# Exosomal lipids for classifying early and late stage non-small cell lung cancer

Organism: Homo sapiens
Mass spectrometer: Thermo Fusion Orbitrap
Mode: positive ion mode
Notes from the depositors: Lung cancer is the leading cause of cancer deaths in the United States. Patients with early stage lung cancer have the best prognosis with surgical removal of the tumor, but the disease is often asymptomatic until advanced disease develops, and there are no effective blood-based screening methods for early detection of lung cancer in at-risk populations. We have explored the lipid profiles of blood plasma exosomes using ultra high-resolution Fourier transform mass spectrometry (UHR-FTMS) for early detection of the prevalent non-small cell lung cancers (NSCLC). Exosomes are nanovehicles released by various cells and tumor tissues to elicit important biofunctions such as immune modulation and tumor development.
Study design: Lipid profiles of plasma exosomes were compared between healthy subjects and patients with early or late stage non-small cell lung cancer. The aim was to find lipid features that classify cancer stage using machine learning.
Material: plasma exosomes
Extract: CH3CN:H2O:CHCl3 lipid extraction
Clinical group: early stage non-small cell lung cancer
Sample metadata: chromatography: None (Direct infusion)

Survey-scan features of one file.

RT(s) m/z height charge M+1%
419 389.257 2.1e5 - -
419 582.465 2.0e5 - -
419 404.329 1.9e5 - -
419 284.295 1.8e5 - -
419 652.418 1.7e5 - -
419 681.420 1.5e5 - -
419 173.449 1.5e5 - -
419 760.585 1.4e5 - -
419 345.231 1.3e5 - -
419 723.486 1.2e5 - -
419 432.360 1.2e5 - -
419 745.468 1.1e5 - -
419 398.374 1.1e5 - -
419 371.327 1.1e5 - -
419 340.394 1.1e5 - -
419 277.191 1.0e5 - -
419 898.610 9.2e4 - -
419 599.444 9.2e4 - -
419 617.467 9.0e4 - -
419 463.801 8.8e4 - -
419 372.347 8.8e4 - -
419 654.640 8.6e4 - -
419 556.367 7.9e4 - -
419 406.326 7.8e4 - -
419 412.434 7.8e4 - -
419 613.370 7.8e4 - -
419 644.420 7.8e4 - -
419 301.205 7.8e4 - -
419 400.379 7.5e4 - -
419 585.428 7.4e4 - -
419 683.657 7.3e4 - -
419 386.238 7.2e4 - -
419 277.216 7.1e4 - -
419 900.802 7.1e4 - -
419 433.331 7.1e4 - -
419 390.249 7.0e4 - -
419 430.265 6.9e4 - -
419 384.223 6.9e4 - -
419 240.232 6.8e4 - -
419 389.131 6.6e4 - -
419 688.551 6.6e4 - -
419 229.272 6.6e4 - -
419 1128.316 6.3e4 1 66
419 832.241 6.3e4 - -
419 593.598 6.3e4 - -
419 1054.297 6.2e4 - -
419 447.117 6.2e4 - -
419 372.220 6.1e4 - -
419 584.452 6.0e4 - -
419 714.536 6.0e4 - -
419 980.278 6.0e4 - -
419 459.298 5.7e4 - -
419 347.226 5.4e4 - -
419 204.084 5.3e4 - -
419 687.631 5.2e4 - -
424 526.863 6.8e4 - -
424 420.277 6.1e4 - -
424 551.381 5.5e4 - -
424 535.345 4.2e4 - -
424 683.609 4.0e4 - -
429 640.393 6.2e4 - -
429 787.506 6.1e4 - -
429 330.300 4.8e4 - -
429 732.661 4.5e4 - -
440 669.441 4.2e4 - -
445 686.418 1.5e5 - -
445 678.902 6.7e4 - -
445 374.101 5.2e4 - -
445 280.097 4.4e4 - -
445 491.796 4.3e4 - -
451 760.584 1.1e5 - -
451 448.233 6.0e4 - -
451 227.164 5.9e4 - -
451 668.625 5.3e4 - -
451 259.282 5.0e4 - -
451 759.221 4.8e4 - -
451 848.770 4.7e4 - -
456 1202.540 5.6e4 - -
462 1202.608 8.7e4 - -
462 538.162 7.4e4 - -
462 308.134 6.9e4 - -
462 222.143 5.7e4 - -
462 997.604 5.1e4 - -
462 697.611 4.4e4 - -
472 373.100 6.3e4 - -
472 236.209 5.7e4 - -
472 370.355 5.6e4 - -
472 199.169 5.6e4 - -
472 397.230 5.6e4 - -
472 665.598 5.5e4 - -
472 278.211 5.0e4 - -
472 586.438 4.7e4 - -
472 608.877 4.2e4 - -
478 760.822 5.1e4 - -
483 1057.916 5.6e4 - -
483 250.178 4.8e4 - -
489 652.417 1.1e5 - -
489 760.585 1.1e5 - -
489 610.328 4.9e4 - -
489 506.325 4.7e4 - -
489 299.162 4.4e4 - -
505 760.585 1.3e5 - -
505 299.314 6.1e4 - -
505 872.770 5.6e4 - -
505 394.754 5.6e4 - -
505 564.296 5.0e4 - -
510 389.257 1.0e5 - -
510 858.482 7.0e4 - -
510 1054.297 6.0e4 - -
510 1095.688 5.9e4 - -
510 566.463 5.7e4 - -
510 381.298 4.8e4 - -
510 1128.316 4.7e4 - -
510 425.775 4.5e4 - -
515 409.312 5.4e4 - -
532 750.559 4.9e5 - -
532 792.606 3.0e5 1 61
532 322.212 7.5e4 - -
532 551.381 4.9e4 - -
532 330.300 4.6e4 - -
537 373.104 8.0e4 - -
537 490.869 7.5e4 - -
537 694.466 5.7e4 - -
537 567.892 5.0e4 - -
542 760.585 1.1e5 - -
542 491.796 5.2e4 - -
542 204.084 5.2e4 - -
548 1002.795 5.7e4 - -
548 506.325 5.5e4 - -
548 698.499 4.8e4 - -
548 610.329 4.7e4 - -
553 167.070 1.3e5 - -
553 540.889 8.7e4 - -
553 838.838 8.7e4 - -
553 472.902 6.1e4 - -
553 760.822 5.7e4 - -
553 1202.683 5.4e4 - -
553 505.174 5.3e4 - -
553 1022.770 4.9e4 - -
559 697.658 7.3e4 - -
564 368.352 1.2e5 - -
564 389.257 1.1e5 - -
564 280.263 1.0e5 - -
564 390.334 8.7e4 - -
564 668.625 4.7e4 - -
569 404.329 2.1e5 - -
575 760.584 1.3e5 - -
575 389.257 9.7e4 - -
575 372.220 6.8e4 - -
575 396.384 6.7e4 - -
575 547.404 6.6e4 - -
575 412.434 5.8e4 - -
575 745.468 5.4e4 - -
580 875.789 6.2e4 - -
580 363.261 5.6e4 - -
585 1202.975 1.2e5 - -
585 376.319 6.5e4 - -
585 271.274 5.2e4 - -
607 1202.906 8.2e4 - -
